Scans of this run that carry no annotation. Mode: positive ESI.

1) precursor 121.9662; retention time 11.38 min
{"mass": [121.9651,113.9661,97.9594,111.9653,108.9576,98.9500],
 "int": [100.0,11.5,10.1,9.8,6.6,5.9]}

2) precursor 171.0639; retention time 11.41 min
{"mass": [171.0606,147.9429,88.9107,155.9733,146.9612,153.9578,107.9589,149.9344,125.9600,129.9339,148.9769,128.0678,152.9353,156.9453,127.9489,128.9501],
 "int": [100.0,38.0,29.1,21.9,19.0,13.5,12.2,12.2,11.8,11.8,11.8,11.0,10.5,10.1,8.9,8.0]}

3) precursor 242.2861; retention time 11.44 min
{"mass": [242.2863,155.1803,180.1399,196.0176,115.9639,167.0364,205.0274,200.9811,120.9589,194.9726,85.0974,191.9748,123.1164],
 "int": [100.0,13.1,13.1,13.1,12.0,11.6,11.3,10.9,8.7,8.7,6.9,6.2,5.1]}

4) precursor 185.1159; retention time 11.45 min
{"mass": [185.1142,117.9806,166.9882,105.0458,167.1478,83.0175,156.9794,161.9717,128.1463,136.9515,113.9587],
 "int": [100.0,32.2,10.9,9.4,8.9,8.4,7.6,7.6,7.3,7.1,4.3]}

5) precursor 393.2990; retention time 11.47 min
{"mass": [393.2979,149.0217,167.0352,368.1568,233.0418,247.1478,171.0888,368.9159,146.9914,163.1103,227.0455,83.0847,338.1454,204.9885,364.8074,311.1689,347.1109,226.1375,391.2094,391.2874,194.9073,335.8875,365.2109],
 "int": [100.0,20.1,16.4,14.2,13.6,13.3,12.7,12.7,11.1,11.1,10.2,9.9,9.6,9.3,9.0,8.7,8.4,8.1,7.4,7.4,6.5,6.5,6.2]}

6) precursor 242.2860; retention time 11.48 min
{"mass": [242.2867,234.9929,85.0996,155.9724,157.0321,218.9742,198.1111],
 "int": [100.0,16.0,11.1,10.7,9.8,8.8,8.1]}

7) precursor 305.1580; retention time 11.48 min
{"mass": [305.1599,303.1454,164.0563,91.0524,293.8580,286.1200,252.8499,303.1041,90.9459,175.9040,303.3161,173.0575,123.0440,204.1837,239.8882,233.9852,200.0915,212.9444],
 "int": [100.0,52.1,23.3,21.4,20.9,15.8,15.3,14.9,13.5,12.1,11.6,10.7,10.2,9.8,9.8,8.8,7.4,5.1]}

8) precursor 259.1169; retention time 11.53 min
{"mass": [259.1173,257.1120,168.0603,257.0894,95.0858,257.2705,218.8779,231.9810,230.2422,247.9632],
 "int": [100.0,9.2,6.8,6.8,5.9,5.2,4.7,3.5,2.4,2.1]}

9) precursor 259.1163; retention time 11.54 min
{"mass": [259.1165,225.8952,81.0680,139.0564,143.0822,161.9235,201.1329],
 "int": [100.0,10.6,6.0,5.1,4.8,4.1,3.3]}

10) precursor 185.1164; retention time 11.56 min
{"mass": [185.1166,91.9571,97.0654,85.9441,128.9548,164.9262,75.9513,79.0022],
 "int": [100.0,14.6,11.1,10.8,8.0,8.0,7.3,5.2]}

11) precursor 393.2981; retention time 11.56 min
{"mass": [393.2980,149.0243,332.2330,216.1687,340.1739,113.1217,186.9712,198.0316,148.0868,151.0797,366.1933,365.2054,167.0373,211.1399,391.2028,343.2731,196.9840,374.9813,223.0394],
 "int": [100.0,22.7,9.5,8.5,8.1,7.8,7.6,7.6,6.2,5.6,5.6,5.4,5.0,4.8,4.5,3.7,3.5,2.9,2.1]}

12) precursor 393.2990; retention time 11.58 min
{"mass": [393.3029,149.0227,167.0358,334.4058,281.1407,113.1306,150.0360,122.1084,144.9571,391.1852,373.0085,249.1917,147.0455,300.0660,372.1740,117.0588,219.0785,285.0434,227.1981,212.0204,228.8683,239.0723,265.0658,350.7678,373.2911,353.2408,371.7814,209.0850],
 "int": [100.0,53.1,19.8,11.4,10.8,10.0,10.0,9.5,9.5,9.2,8.9,8.4,8.1,8.1,8.1,7.9,7.9,7.6,7.3,7.0,6.5,6.2,5.4,5.1,5.1,4.9,4.9,4.6]}

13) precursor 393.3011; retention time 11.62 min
{"mass": [393.2988,149.0205,276.1634,121.0272,161.0319,182.9925,379.2914,301.2231,391.1990,391.0963,166.9777,199.1679,221.2303,331.2249,167.0279,224.0549,80.9475,371.3263,200.1767,320.2727,308.9063,335.3269],
 "int": [100.0,36.8,14.8,14.3,13.5,11.6,10.6,10.1,9.8,9.5,9.3,9.3,7.9,7.1,6.9,6.3,6.1,5.8,5.0,5.0,4.2,2.9]}

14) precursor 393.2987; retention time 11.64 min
{"mass": [393.2955,149.0261,150.0289,167.0332,199.1702,228.2074,89.0609,350.8981,297.1086,174.0699,391.1948,212.2021,98.9817,123.9660,107.0722,281.1555,388.1966,184.0713,169.0361,374.3172,292.2237,330.8861,356.2311,162.9143,390.2720,388.3557,309.0705],
 "int": [100.0,57.0,15.8,15.0,11.1,10.4,10.0,8.9,8.5,8.2,8.2,8.0,7.8,7.2,6.7,6.5,6.5,6.3,6.1,6.1,5.9,4.6,4.1,3.5,3.5,3.0,2.6]}

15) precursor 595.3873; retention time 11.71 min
{"mass": [595.3815,426.1844,593.3655,592.4172,427.1754,509.2820,97.1037,592.3621,166.0889,147.1138,465.1895,514.8870,131.0716,221.1434,87.0434,431.9396,593.4076,149.1345,172.1366,270.1687,492.0818,127.0307,265.2698,307.1189,369.7141,564.9573,593.4498,574.3656],
 "int": [100.0,8.9,8.4,6.6,6.3,4.4,4.0,3.6,3.5,3.3,3.3,3.2,3.1,3.0,2.9,2.9,2.9,2.9,2.9,2.9,2.8,2.7,2.7,2.6,2.6,2.6,2.6,2.5]}

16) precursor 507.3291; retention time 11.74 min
{"mass": [507.3275,421.2203,284.8421,115.0728,303.1975,505.2313,491.3282,373.2296,225.1884,504.3669,83.0787,152.8836,123.9649,142.0578,215.9931,327.1241,167.1809,270.2766,302.1620,505.2860,294.8319,334.1728,474.9196,434.7724,200.0712,371.7990,288.2299,398.8446],
 "int": [100.0,8.0,6.1,5.8,5.2,5.2,4.9,4.5,4.4,4.4,4.1,4.1,4.0,4.0,4.0,4.0,3.9,3.9,3.9,3.9,3.7,3.7,3.7,3.6,3.5,3.3,3.1,3.1]}

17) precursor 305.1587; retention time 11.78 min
{"mass": [305.1591,303.1493,199.1714,240.1586,255.8681,303.2248,153.0625,155.0507,206.8675,121.9660,135.9589,267.1026,217.8759],
 "int": [100.0,63.3,28.1,23.8,16.2,16.2,14.8,13.3,13.3,12.4,11.4,11.4,5.2]}

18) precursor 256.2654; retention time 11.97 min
{"mass": [256.2658,97.1014,214.2108,147.1154,143.0862,215.0703,236.8793],
 "int": [100.0,7.1,6.9,6.4,4.7,3.6,3.5]}

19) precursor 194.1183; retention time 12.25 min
{"mass": [194.1213,135.0448,172.9771,154.9565,132.0706,151.9643,118.9562,121.9682],
 "int": [100.0,39.3,20.9,17.2,14.6,14.2,8.8,7.5]}

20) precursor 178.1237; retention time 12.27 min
{"mass": [178.1244,91.0544,119.0512,155.9776,136.0852,137.1081,143.9715,120.0818,115.9818,115.9466,131.9508],
 "int": [100.0,18.6,16.9,7.6,7.1,7.1,6.7,6.5,6.0,5.8,5.6]}

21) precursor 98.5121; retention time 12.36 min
{"mass": [96.0106,87.0063,95.0088,97.0081,80.9367],
 "int": [100.0,29.5,28.1,5.7,5.2]}

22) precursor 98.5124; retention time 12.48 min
{"mass": [96.0091,87.0041,86.0048],
 "int": [100.0,46.7,5.3]}

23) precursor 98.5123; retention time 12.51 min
{"mass": [96.0087,87.0054,95.0110,97.0098,87.1068,90.9490,86.0054],
 "int": [100.0,39.9,16.7,13.9,7.8,7.3,5.2]}

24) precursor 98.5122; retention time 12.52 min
{"mass": [96.0095,87.0045,86.0064,87.0638,97.0104,95.0093],
 "int": [100.0,48.5,12.8,2.5,2.2,2.2]}

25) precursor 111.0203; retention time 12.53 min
{"mass": [96.0095,87.0041,105.0143,97.0098,99.0143,106.0143,90.9477,77.9988,99.9475,104.9997,107.0138,98.0083],
 "int": [100.0,65.0,16.4,14.2,13.2,8.6,5.3,4.4,3.5,2.6,2.5,2.5]}

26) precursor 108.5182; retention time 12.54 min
{"mass": [96.0107,95.0093,86.0057,90.9035,98.9491,90.9464],
 "int": [100.0,21.1,11.6,11.6,9.1,4.0]}

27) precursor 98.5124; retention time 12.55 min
{"mass": [96.0094,87.0044,95.0111,86.0070,88.0039,90.9472,97.0091,77.9986],
 "int": [100.0,67.8,12.7,5.0,4.0,3.9,3.6,2.5]}

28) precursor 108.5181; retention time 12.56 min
{"mass": [96.0095,87.0050,95.0113,97.9526,105.0145,106.0144,87.0331,89.9615,99.9506],
 "int": [100.0,99.0,74.4,22.1,18.3,13.8,11.2,11.2,10.9]}

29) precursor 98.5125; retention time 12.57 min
{"mass": [96.0095,87.0045,97.0092,86.0065,95.0120,77.9981,90.9482],
 "int": [100.0,57.5,8.0,5.1,4.9,3.0,2.9]}

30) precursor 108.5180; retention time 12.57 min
{"mass": [96.0100,87.0048,95.0117,86.0056,77.9989,90.9493,106.0186,100.9413,88.0079,97.0121,103.9579,102.9572,98.9421,85.0066],
 "int": [100.0,90.6,73.3,36.9,32.4,31.2,14.8,13.6,13.1,12.5,10.8,7.1,4.5,3.1]}

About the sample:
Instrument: maXis
Method: RP C18 LC-MS/MS positive, maXis qTOF
Run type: blank
Dataset: AMG 500 antibiotics 09222016
Keywords: Fecal, American Gut, antibiotic
